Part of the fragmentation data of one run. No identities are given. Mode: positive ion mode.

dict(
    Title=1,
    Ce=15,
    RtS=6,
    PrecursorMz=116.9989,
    mz_array=np.array([78.9839]),
    intensity_array=np.array([100])
)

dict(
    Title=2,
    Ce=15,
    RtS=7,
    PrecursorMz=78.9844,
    mz_array=np.array([50.6291,50.6696,57.2657,59.2830,60.0263,60.4577,64.4892,65.2141,65.4059,73.2373,74.0962,74.7345,74.9106,77.2984]),
    intensity_array=np.array([46,49,86,50,61,100,62,49,52,46,57,49,74,60])
)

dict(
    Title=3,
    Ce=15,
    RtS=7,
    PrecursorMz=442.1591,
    mz_array=np.array([111.0235,135.0095,159.0425,159.0473,161.0403,198.1014,219.9140,222.0009,257.1918,261.0517,262.9880,327.8977,335.7994,338.2899]),
    intensity_array=np.array([43,23,100,46,49,40,26,39,34,35,51,27,35,50])
)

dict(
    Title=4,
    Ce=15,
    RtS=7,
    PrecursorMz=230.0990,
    mz_array=np.array([78.9844,83.1115,101.0035,113.1081,115.0174,121.0009,131.0137,135.0061,137.0779,138.9840,153.0403,163.1855,170.9710,191.0683]),
    intensity_array=np.array([22,26,33,47,27,35,33,38,27,65,100,29,45,62])
)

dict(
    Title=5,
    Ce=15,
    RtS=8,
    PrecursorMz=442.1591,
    mz_array=np.array([78.9835,79.0553,116.9983,123.1151,131.0148,141.0337,159.0433,201.8969,202.9802,234.1623,262.0514,286.8385,326.0338,428.3584]),
    intensity_array=np.array([25,7,8,6,9,9,100,7,4,4,10,5,4,8])
)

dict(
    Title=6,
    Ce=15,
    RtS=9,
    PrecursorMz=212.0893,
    mz_array=np.array([58.0665,78.9849,122.9548,122.9599,122.9890,126.0965,131.0147,138.9485,140.9620,153.0009,154.1510,154.9807,161.1238,167.9729]),
    intensity_array=np.array([47,19,100,19,37,52,23,22,38,26,17,20,19,26])
)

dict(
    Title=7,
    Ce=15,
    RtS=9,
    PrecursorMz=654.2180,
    mz_array=np.array([64.0756,133.0298,159.0441,173.8473,190.1963,212.8516,226.1837,335.0801,420.7122,452.5394,466.7044,552.6255,605.3334,611.5087]),
    intensity_array=np.array([21,26,100,18,29,22,24,23,26,43,21,23,27,45])
)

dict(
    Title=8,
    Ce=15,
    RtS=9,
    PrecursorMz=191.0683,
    mz_array=np.array([63.9900,77.0066,78.9846,86.9889,90.0105,103.0188,104.9977,113.1063,117.0353,131.0123,136.0815,139.0341,142.9632,176.0935]),
    intensity_array=np.array([63,100,74,73,43,61,77,56,38,40,44,42,38,62])
)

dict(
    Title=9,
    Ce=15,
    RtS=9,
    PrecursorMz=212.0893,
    mz_array=np.array([97.0758,100.8652,122.9543,126.0810,126.0984,138.9503,140.9621,156.1383,158.0568,177.0690,177.1449]),
    intensity_array=np.array([17,12,100,22,13,31,39,11,19,20,20])
)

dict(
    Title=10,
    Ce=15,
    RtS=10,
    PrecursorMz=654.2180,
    mz_array=np.array([95.0863,114.0724,135.0106,141.0334,159.0398,159.0442,177.0543,179.0495,235.8844,353.0955,413.0504,456.5276,458.2742,536.5670]),
    intensity_array=np.array([91,91,67,56,69,72,87,56,58,56,89,73,100,73])
)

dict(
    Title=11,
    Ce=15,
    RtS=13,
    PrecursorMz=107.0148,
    mz_array=np.array([51.1806,97.4561]),
    intensity_array=np.array([100,93])
)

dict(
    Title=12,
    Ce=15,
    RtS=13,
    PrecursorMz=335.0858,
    mz_array=np.array([122.9543,138.9488,139.9468,156.9594,159.0447,162.9843,164.9636,174.9840,194.9710,200.9982,202.9775,219.0080,220.0077,261.0532]),
    intensity_array=np.array([27,100,13,37,17,21,16,13,12,25,15,42,16,54])
)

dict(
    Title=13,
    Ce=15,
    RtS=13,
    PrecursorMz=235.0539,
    mz_array=np.array([78.9856,138.0998,138.9491,138.9541,139.9455,140.1817,140.9696,146.9553,162.8600,166.9802,172.9700,213.1611,218.1454,229.1516]),
    intensity_array=np.array([60,29,100,66,21,59,25,41,31,28,35,22,29,22])
)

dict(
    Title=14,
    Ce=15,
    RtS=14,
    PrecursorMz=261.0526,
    mz_array=np.array([90.9482,104.9466,120.9361,122.9546,122.9854,135.0097,138.9496,139.9449,146.9523,154.9770,162.9824,163.0935,188.9986,203.0695]),
    intensity_array=np.array([21,100,39,35,20,18,76,19,43,24,30,34,17,23])
)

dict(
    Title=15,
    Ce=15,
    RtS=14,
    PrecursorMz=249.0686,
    mz_array=np.array([78.9847,138.9445,138.9485,150.1005,162.9856,168.0535,175.0950,178.0955,186.0479,190.9748,192.9929,202.9731,231.0559,249.0676]),
    intensity_array=np.array([31,26,80,30,27,29,43,100,27,68,40,30,56,74])
)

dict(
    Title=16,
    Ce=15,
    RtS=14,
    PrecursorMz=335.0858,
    mz_array=np.array([122.9548,138.9488,140.9638,148.9705,156.9579,162.9832,164.9640,190.9776,194.9732,200.9970,202.9778,219.0073,220.0082,261.0530]),
    intensity_array=np.array([42,100,18,15,29,25,36,23,12,15,19,58,14,60])
)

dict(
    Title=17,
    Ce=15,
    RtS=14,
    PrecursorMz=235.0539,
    mz_array=np.array([113.0433,122.9526,123.9531,138.9476,139.9475,146.9530,153.0982,155.1158,158.9525,173.9372,173.9654,194.9726,219.0090,235.0557]),
    intensity_array=np.array([18,21,20,44,24,22,25,24,25,18,16,29,31,100])
)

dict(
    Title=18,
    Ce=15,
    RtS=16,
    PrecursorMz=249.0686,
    mz_array=np.array([83.0478,90.9647,104.9443,118.0848,129.0633,135.0672,181.1039,193.0461,194.0831,195.0525,205.0172,208.9842,245.0766]),
    intensity_array=np.array([27,31,26,100,34,24,34,32,39,36,54,47,98])
)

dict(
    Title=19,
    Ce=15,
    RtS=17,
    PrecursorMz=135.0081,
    mz_array=np.array([52.0203,55.0505,65.0386,93.0463,95.0587,118.0622,135.0086]),
    intensity_array=np.array([100,59,86,89,79,69,90])
)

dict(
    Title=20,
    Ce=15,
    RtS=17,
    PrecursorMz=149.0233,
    mz_array=np.array([78.9853,113.0014,121.9562,124.8843,139.0213]),
    intensity_array=np.array([53,100,94,45,59])
)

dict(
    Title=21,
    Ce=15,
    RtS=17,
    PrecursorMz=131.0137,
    mz_array=np.array([78.9830,82.8577,105.0446]),
    intensity_array=np.array([86,100,66])
)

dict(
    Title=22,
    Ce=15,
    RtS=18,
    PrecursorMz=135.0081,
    mz_array=np.array([105.0003]),
    intensity_array=np.array([100])
)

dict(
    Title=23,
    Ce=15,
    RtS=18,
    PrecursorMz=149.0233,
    mz_array=np.array([64.9868,88.0739,107.0163,113.0023,116.9995,132.0979,149.0217]),
    intensity_array=np.array([27,26,45,100,55,69,63])
)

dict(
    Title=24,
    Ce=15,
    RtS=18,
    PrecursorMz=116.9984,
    mz_array=np.array([83.7794,116.9995]),
    intensity_array=np.array([100,86])
)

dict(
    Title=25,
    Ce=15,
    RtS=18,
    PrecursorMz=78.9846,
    mz_array=np.array([51.9332,52.8193,53.9132,55.0079,55.4430,55.5209,61.1108,61.5298,64.6366,68.5088,68.6316,70.5206,72.4224,73.1274]),
    intensity_array=np.array([67,63,100,41,43,37,68,37,58,66,37,40,39,52])
)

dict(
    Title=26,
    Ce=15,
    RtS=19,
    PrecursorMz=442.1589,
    mz_array=np.array([78.9839,115.0195,116.9970,131.0130,135.0087,159.0434,160.0441,161.0408,218.9370,235.0515,236.8955,301.0036,310.1155,382.1561]),
    intensity_array=np.array([13,25,32,29,46,100,16,11,32,16,11,24,17,11])
)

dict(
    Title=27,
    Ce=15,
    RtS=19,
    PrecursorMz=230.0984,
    mz_array=np.array([106.9823,119.9731,127.1011,138.9840,140.9815,141.0344,143.0130,157.0972,159.0365,159.0434,161.0226,172.0796,183.0186,214.0798]),
    intensity_array=np.array([43,43,64,100,83,64,40,42,51,71,72,64,49,55])
)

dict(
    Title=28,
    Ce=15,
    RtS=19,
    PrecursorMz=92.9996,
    mz_array=np.array([78.7661]),
    intensity_array=np.array([100])
)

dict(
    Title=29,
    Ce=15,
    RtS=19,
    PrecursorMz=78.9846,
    mz_array=np.array([57.0487,74.4731]),
    intensity_array=np.array([100,47])
)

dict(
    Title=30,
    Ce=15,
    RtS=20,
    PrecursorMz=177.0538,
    mz_array=np.array([62.9907,78.9855,87.0254,89.0038,101.0046,101.0625,103.0189,103.0999,115.0204,118.0002,125.0945,129.0362,135.0052,159.0444]),
    intensity_array=np.array([39,54,55,66,40,39,40,41,37,33,34,35,44,100])
)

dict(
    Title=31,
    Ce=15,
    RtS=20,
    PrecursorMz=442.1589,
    mz_array=np.array([78.9848,115.0214,131.0156,135.0052,135.0097,159.0415,160.0475,177.0518,215.1794,215.8685,227.0472,391.0431,435.4394,442.1525]),
    intensity_array=np.array([8,13,14,8,18,100,14,11,7,7,8,14,16,11])
)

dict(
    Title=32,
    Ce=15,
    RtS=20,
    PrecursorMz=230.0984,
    mz_array=np.array([85.0626,103.0188,122.9914,129.1272,133.1519,136.9713,138.9830,140.1122,158.1005,160.0468,169.0879,176.8323,203.8539,213.1846]),
    intensity_array=np.array([31,64,26,22,21,18,100,36,24,44,47,46,72,19])
)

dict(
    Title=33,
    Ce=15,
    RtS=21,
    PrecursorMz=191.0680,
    mz_array=np.array([79.9126,80.9196,85.0101,89.1145,94.9150,100.0464,116.9982,124.9274,141.0412,142.9083,159.0429,160.0001,160.9689,164.8940]),
    intensity_array=np.array([59,72,71,87,100,74,80,57,58,62,67,77,91,57])
)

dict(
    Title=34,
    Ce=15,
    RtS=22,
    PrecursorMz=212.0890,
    mz_array=np.array([62.0086,71.9499,88.0262,90.1068,105.1049,122.9557,144.0908,146.0951,151.0661,155.8620,169.1420,171.1896,186.0199,198.9281]),
    intensity_array=np.array([54,93,47,54,63,68,87,46,50,82,52,63,46,100])
)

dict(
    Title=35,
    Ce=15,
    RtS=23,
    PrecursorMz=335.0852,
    mz_array=np.array([78.9849,122.9542,138.9484,140.9641,156.9588,159.0444,162.9847,164.9643,190.9814,194.9735,201.0011,219.0067,220.0081,261.0535]),
    intensity_array=np.array([9,43,100,12,44,17,24,26,15,19,10,35,18,45])
)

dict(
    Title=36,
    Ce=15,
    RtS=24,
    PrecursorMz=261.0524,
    mz_array=np.array([78.9844,104.9444,107.0572,122.9567,138.9476,139.9459,140.9652,146.9497,147.9528,156.9568,160.0469,162.9827,178.0007,227.0752]),
    intensity_array=np.array([42,21,21,79,100,27,73,33,21,27,31,93,35,22])
)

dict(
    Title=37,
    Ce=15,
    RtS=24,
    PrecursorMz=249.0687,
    mz_array=np.array([99.0906,119.0580,122.9570,124.0858,135.0711,138.9491,148.1106,165.1124,166.9599,169.0280,178.9805,180.2299,217.0375,226.0742]),
    intensity_array=np.array([31,26,44,19,25,57,25,30,30,100,20,21,24,33])
)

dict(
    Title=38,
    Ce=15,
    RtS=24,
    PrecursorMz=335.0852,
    mz_array=np.array([122.9546,138.9484,139.9477,140.9644,156.9588,159.0431,162.9832,164.9621,190.9777,194.9717,200.9990,202.9782,219.0074,261.0518]),
    intensity_array=np.array([31,100,23,10,27,23,18,30,22,12,24,21,47,46])
)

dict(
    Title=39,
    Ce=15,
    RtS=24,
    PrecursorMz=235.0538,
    mz_array=np.array([120.9383,130.1308,133.0113,135.0096,138.9474,138.9509,139.9467,152.1144,155.0307,156.9582,170.8945,190.9774,207.0043,235.0574]),
    intensity_array=np.array([13,23,26,29,83,100,55,15,13,60,17,20,17,15])
)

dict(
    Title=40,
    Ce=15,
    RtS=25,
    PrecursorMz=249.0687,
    mz_array=np.array([78.9852,91.9554,106.9600,124.0861,125.0920,148.9904,161.0243,191.0894,192.9775,194.1264,196.1161,217.0087,231.0613,249.0647]),
    intensity_array=np.array([43,49,38,38,35,24,38,41,100,46,46,30,33,52])
)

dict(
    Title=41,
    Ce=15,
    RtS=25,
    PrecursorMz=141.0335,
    mz_array=np.array([50.9302,55.9110,59.9433,63.0144,72.9043,74.9209,75.9747,87.1004,88.9696,89.8674,104.0650,108.0591,118.9785,123.1303]),
    intensity_array=np.array([26,21,100,60,23,57,25,21,64,23,24,24,25,34])
)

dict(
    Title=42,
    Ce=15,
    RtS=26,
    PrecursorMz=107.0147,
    mz_array=np.array([53.2583,63.4735,70.7966,71.0139,103.4799]),
    intensity_array=np.array([100,22,28,16,16])
)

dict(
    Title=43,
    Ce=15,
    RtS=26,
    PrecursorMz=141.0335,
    mz_array=np.array([79.0277,106.0173,114.7073,127.0193]),
    intensity_array=np.array([79,100,45,58])
)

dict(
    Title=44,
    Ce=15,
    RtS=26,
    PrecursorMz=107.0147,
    mz_array=np.array([59.1297]),
    intensity_array=np.array([100])
)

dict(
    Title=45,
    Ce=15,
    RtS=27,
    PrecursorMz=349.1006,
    mz_array=np.array([122.9552,138.9484,140.9632,152.9591,156.9589,162.9836,182.9897,190.9777,200.9986,202.9933,219.0069,261.0493,261.0574,262.0562]),
    intensity_array=np.array([34,76,25,12,40,49,24,13,24,14,100,15,17,15])
)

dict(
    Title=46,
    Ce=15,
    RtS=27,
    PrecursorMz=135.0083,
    mz_array=np.array([80.0744,93.0016,112.5519,122.6789,125.5494]),
    intensity_array=np.array([23,100,29,27,29])
)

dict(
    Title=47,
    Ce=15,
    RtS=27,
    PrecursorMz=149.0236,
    mz_array=np.array([77.0047,93.0000,114.0911,118.0282,134.0013,135.0105]),
    intensity_array=np.array([39,100,49,53,47,33])
)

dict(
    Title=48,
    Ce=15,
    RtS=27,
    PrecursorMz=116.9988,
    mz_array=np.array([100.5709]),
    intensity_array=np.array([100])
)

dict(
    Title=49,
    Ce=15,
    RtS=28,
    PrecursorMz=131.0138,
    mz_array=np.array([78.9837,113.0081]),
    intensity_array=np.array([57,100])
)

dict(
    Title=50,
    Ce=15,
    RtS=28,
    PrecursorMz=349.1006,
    mz_array=np.array([122.9568,138.9479,140.9647,146.9547,159.0411,162.9849,164.9601,176.9656,200.9949,219.0056,219.0136,220.0443,261.0499,261.0557]),
    intensity_array=np.array([29,100,20,22,13,25,18,25,27,33,24,13,14,59])
)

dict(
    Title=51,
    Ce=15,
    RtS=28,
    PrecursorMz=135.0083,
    mz_array=np.array([60.9764,63.9707,78.9850,93.0008]),
    intensity_array=np.array([62,89,72,100])
)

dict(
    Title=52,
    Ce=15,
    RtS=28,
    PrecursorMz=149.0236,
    mz_array=np.array([77.0066,78.0090,114.0906,132.9932,134.0019]),
    intensity_array=np.array([37,33,60,21,100])
)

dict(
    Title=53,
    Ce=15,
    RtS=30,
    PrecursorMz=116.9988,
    mz_array=np.array([117.0554]),
    intensity_array=np.array([100])
)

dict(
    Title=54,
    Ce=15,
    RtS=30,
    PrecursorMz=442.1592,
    mz_array=np.array([68.9022,84.8643,94.8704,102.1343,131.0135,134.0134,135.0071,143.1750,159.0402,159.0438,302.2030,328.1313,376.8025,408.9894]),
    intensity_array=np.array([34,49,40,35,45,46,56,41,42,100,45,37,51,58])
)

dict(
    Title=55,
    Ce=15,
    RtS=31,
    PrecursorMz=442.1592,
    mz_array=np.array([101.0013,121.0594,131.0124,140.9650,159.0437,202.9603,222.9470,271.1815,335.0808,336.0851,356.0002,423.0735,428.3991,431.7179]),
    intensity_array=np.array([10,23,12,11,100,15,19,12,21,31,10,11,14,24])
)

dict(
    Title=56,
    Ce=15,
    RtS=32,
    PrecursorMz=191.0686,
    mz_array=np.array([78.9846,85.1130,93.0000,116.0360,119.8607,124.9622,129.0330,130.0668,150.1066,151.1078,168.0035,179.1546,183.0905,186.2145]),
    intensity_array=np.array([59,73,100,62,58,68,79,70,72,64,70,59,66,67])
)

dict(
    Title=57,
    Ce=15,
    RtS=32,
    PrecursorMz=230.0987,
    mz_array=np.array([78.9858,89.0035,111.0246,138.9840,141.0336,149.0234,150.1096,159.0437,161.0216,176.0760,184.2356,185.1635,197.0810,207.7680]),
    intensity_array=np.array([68,38,28,100,37,38,59,65,29,32,26,29,35,35])
)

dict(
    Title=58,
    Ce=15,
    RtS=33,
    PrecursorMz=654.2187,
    mz_array=np.array([61.0508,69.9538,82.1029,159.0428,178.9274,210.7906,230.1013,336.9007,344.9168,423.9843,479.1874,560.2751,583.4896,602.2587]),
    intensity_array=np.array([60,100,52,95,69,51,63,82,51,57,56,65,57,73])
)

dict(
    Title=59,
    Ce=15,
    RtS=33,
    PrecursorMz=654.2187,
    mz_array=np.array([135.0075,136.0124,159.0426,177.0515,346.8631,379.7545,393.7833,397.8761,408.4530,413.2846,445.0095,545.0331,605.6649,642.3881]),
    intensity_array=np.array([32,75,100,66,37,47,56,31,35,44,38,32,41,79])
)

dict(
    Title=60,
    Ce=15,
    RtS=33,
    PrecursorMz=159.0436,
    mz_array=np.array([50.0411,61.0896,62.8952,63.9026,81.0549,81.9078,86.9901,93.0015,101.0475,112.8568,117.0000,136.0492,146.1506,154.0462]),
    intensity_array=np.array([76,58,81,41,52,48,44,84,42,49,100,41,63,47])
)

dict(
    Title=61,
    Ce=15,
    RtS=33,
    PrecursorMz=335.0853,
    mz_array=np.array([78.9853,122.9544,138.9487,139.9483,146.9540,156.9589,159.0438,162.9855,164.9637,190.9790,200.9993,202.9776,219.0081,261.0518]),
    intensity_array=np.array([10,17,100,11,11,30,35,11,21,25,24,10,34,58])
)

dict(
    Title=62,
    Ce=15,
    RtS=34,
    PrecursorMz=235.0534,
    mz_array=np.array([109.9401,113.9069,122.9526,131.0161,133.9956,138.9469,138.9520,140.9685,156.9598,176.9645,204.9736,211.1303,218.0681,225.1474]),
    intensity_array=np.array([37,46,20,31,24,41,100,33,23,24,29,19,19,22])
)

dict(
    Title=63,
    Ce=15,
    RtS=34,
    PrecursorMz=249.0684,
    mz_array=np.array([97.9675,122.9522,135.0710,138.9492,151.1090,155.9632,157.0747,164.9669,170.9732,176.1152,189.0606,206.0044,220.0828,249.0660]),
    intensity_array=np.array([18,21,33,96,21,16,16,35,21,16,33,18,17,100])
)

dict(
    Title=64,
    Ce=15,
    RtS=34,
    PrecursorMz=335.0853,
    mz_array=np.array([78.9844,122.9550,138.9490,139.9491,156.9575,159.0437,162.9844,164.9624,165.9634,190.9766,200.9982,202.9785,219.0063,261.0520]),
    intensity_array=np.array([13,29,100,20,22,18,18,31,11,23,26,15,52,41])
)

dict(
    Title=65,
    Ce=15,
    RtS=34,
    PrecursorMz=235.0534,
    mz_array=np.array([77.0401,78.9835,87.9871,109.0748,116.9993,120.9383,122.9746,138.9462,140.9478,150.0309,152.9658,158.9621,159.0451,235.0556]),
    intensity_array=np.array([49,23,29,56,23,26,22,100,68,28,28,25,51,59])
)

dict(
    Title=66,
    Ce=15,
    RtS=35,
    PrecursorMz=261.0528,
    mz_array=np.array([67.0574,78.9832,104.9444,122.0548,122.9537,138.9490,162.9841,176.0297,182.9931,185.0027,189.1458,191.0042,199.0585,210.0725]),
    intensity_array=np.array([11,15,24,13,100,21,27,20,47,10,14,11,11,18])
)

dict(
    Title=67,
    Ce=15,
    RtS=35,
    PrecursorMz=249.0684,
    mz_array=np.array([70.0647,78.9869,104.9427,111.0914,134.9902,139.0388,140.9503,149.1061,155.0219,164.9637,179.9866,222.1678,235.0570,249.0691]),
    intensity_array=np.array([28,36,19,100,55,20,26,36,39,43,24,47,28,58])
)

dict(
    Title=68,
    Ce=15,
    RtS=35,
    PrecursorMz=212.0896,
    mz_array=np.array([51.0271,68.9247,69.9627,87.1187,96.9667,98.8588,105.0621,148.8073,156.9761,158.8302,161.0724,162.9723,170.9798,196.7694]),
    intensity_array=np.array([42,45,54,100,53,52,48,45,44,41,83,58,51,45])
)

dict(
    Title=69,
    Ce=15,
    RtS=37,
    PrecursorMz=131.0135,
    mz_array=np.array([62.9911,77.0050,87.3889,93.6451]),
    intensity_array=np.array([65,44,74,100])
)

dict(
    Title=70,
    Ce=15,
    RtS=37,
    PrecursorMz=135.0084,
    mz_array=np.array([91.2497,127.8424]),
    intensity_array=np.array([58,100])
)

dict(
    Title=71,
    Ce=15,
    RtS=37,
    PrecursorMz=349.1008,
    mz_array=np.array([79.0540,122.9535,138.9480,146.9537,162.9847,164.9626,174.9812,190.9796,191.9753,200.9992,219.0073,261.0558,261.0630,305.8866]),
    intensity_array=np.array([21,34,100,21,39,41,18,37,22,54,69,24,19,32])
)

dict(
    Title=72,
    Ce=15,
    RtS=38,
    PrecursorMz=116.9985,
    mz_array=np.array([55.1982,71.3914,78.9850,105.5779,116.9995]),
    intensity_array=np.array([97,67,70,100,65])
)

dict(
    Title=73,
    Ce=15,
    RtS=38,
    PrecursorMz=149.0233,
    mz_array=np.array([77.0044,88.0751,91.0189,93.0021,114.0906,119.0152]),
    intensity_array=np.array([100,38,26,38,67,18])
)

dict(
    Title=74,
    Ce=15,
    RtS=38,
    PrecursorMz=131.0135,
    mz_array=np.array([62.9889,78.9827,92.7978,131.0108]),
    intensity_array=np.array([76,100,72,72])
)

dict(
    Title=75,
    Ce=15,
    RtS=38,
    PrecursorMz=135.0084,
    mz_array=np.array([62.9921,132.3793]),
    intensity_array=np.array([100,87])
)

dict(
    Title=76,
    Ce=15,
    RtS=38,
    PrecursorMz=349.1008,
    mz_array=np.array([122.9533,138.9495,140.9649,157.9579,162.9805,162.9868,165.9634,176.9624,190.9778,200.9947,201.0010,219.0073,237.0757,261.0556]),
    intensity_array=np.array([66,100,32,17,13,21,13,20,52,17,28,56,16,54])
)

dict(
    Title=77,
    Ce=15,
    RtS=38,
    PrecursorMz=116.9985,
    mz_array=np.array([79.0121]),
    intensity_array=np.array([100])
)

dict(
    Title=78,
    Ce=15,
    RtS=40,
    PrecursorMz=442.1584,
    mz_array=np.array([96.9594,159.0441,206.0012,218.8225,235.7316,329.2448,364.9362,366.3380,391.0394,418.7561,427.4294,433.3213,434.9952,437.4398]),
    intensity_array=np.array([18,100,16,17,15,22,16,20,16,18,19,35,30,19])
)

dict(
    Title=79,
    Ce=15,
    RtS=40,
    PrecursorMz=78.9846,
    mz_array=np.array([71.8274,77.3349]),
    intensity_array=np.array([100,31])
)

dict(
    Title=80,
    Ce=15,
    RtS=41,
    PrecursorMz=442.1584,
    mz_array=np.array([78.9816,86.9900,103.0032,117.0011,128.0241,135.0117,159.0429,159.0476,165.0877,177.0513,179.2280,190.9751,209.8809,440.0945]),
    intensity_array=np.array([15,15,36,11,17,29,100,42,10,12,9,14,11,13])
)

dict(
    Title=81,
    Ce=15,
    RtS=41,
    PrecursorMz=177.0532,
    mz_array=np.array([62.9917,63.9900,78.9862,86.9882,87.0229,87.0269,95.0590,103.0207,104.9989,115.0208,116.9993,129.0354,135.0095,159.0437]),
    intensity_array=np.array([28,28,47,22,23,28,25,21,29,47,80,29,100,83])
)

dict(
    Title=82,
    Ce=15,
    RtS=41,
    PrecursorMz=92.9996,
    mz_array=np.array([58.0313,62.0307,62.8980,62.9699,63.9043,65.0121,66.0271,67.8814,70.0429,72.0487,73.0122,74.1091,84.0619,88.1134]),
    intensity_array=np.array([49,32,37,50,34,39,60,36,60,56,56,48,35,100])
)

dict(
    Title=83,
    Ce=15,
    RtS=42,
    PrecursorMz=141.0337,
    mz_array=np.array([111.9844,121.0336,130.9725,137.1568]),
    intensity_array=np.array([23,100,82,51])
)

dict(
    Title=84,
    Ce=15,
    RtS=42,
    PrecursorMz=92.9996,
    mz_array=np.array([55.8229,75.2716]),
    intensity_array=np.array([72,100])
)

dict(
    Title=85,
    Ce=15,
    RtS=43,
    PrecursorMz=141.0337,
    mz_array=np.array([51.1175,108.0233,125.5513]),
    intensity_array=np.array([40,100,75])
)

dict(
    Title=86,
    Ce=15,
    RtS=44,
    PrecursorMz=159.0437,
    mz_array=np.array([61.9453,62.9897,78.9833,80.9268,83.0289,85.1189,93.1172,97.0636,116.9984,129.8816,131.0163,131.0986,156.0620,159.0463]),
    intensity_array=np.array([46,53,100,37,37,42,43,37,79,51,41,42,51,37])
)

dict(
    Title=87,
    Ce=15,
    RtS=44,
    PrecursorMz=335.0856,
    mz_array=np.array([122.9549,138.9489,139.9482,140.9642,156.9585,159.0434,162.9832,164.9635,190.9777,194.9727,200.9988,202.9766,219.0074,261.0515]),
    intensity_array=np.array([19,100,11,16,25,20,23,22,18,14,27,14,61,62])
)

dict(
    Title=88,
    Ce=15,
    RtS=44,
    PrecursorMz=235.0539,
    mz_array=np.array([106.9577,108.9811,117.0010,139.9480,156.9542,166.9603,167.1261,176.1156,185.8087,194.9706,202.0823,214.1098,230.9043,235.0518]),
    intensity_array=np.array([54,43,59,54,41,72,97,59,38,74,100,38,44,94])
)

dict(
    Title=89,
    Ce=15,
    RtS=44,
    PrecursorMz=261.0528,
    mz_array=np.array([78.9841,105.9414,122.9543,124.9527,138.9491,139.9477,146.9906,147.0645,158.9593,162.9844,164.9634,165.9997,176.9639,200.9985]),
    intensity_array=np.array([69,43,100,28,46,28,44,47,58,67,29,38,33,38])
)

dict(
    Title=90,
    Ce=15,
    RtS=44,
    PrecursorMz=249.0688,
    mz_array=np.array([69.0445,70.0666,127.0569,134.9905,138.9465,140.9660,148.0989,156.9561,160.0522,162.0626,186.9833,190.9745,196.9188,214.1545]),
    intensity_array=np.array([38,62,38,89,42,38,41,100,53,58,40,44,69,60])
)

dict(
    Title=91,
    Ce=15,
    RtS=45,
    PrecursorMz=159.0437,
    mz_array=np.array([70.0408,78.9843,80.9824,85.0117,94.8905,97.0096,100.1003,101.0037,103.0170,116.9996,129.0332,131.0149,141.0307,159.0426]),
    intensity_array=np.array([17,58,20,50,21,16,25,27,28,100,32,23,26,14])
)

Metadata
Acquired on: Waters SYNAPT G2-S
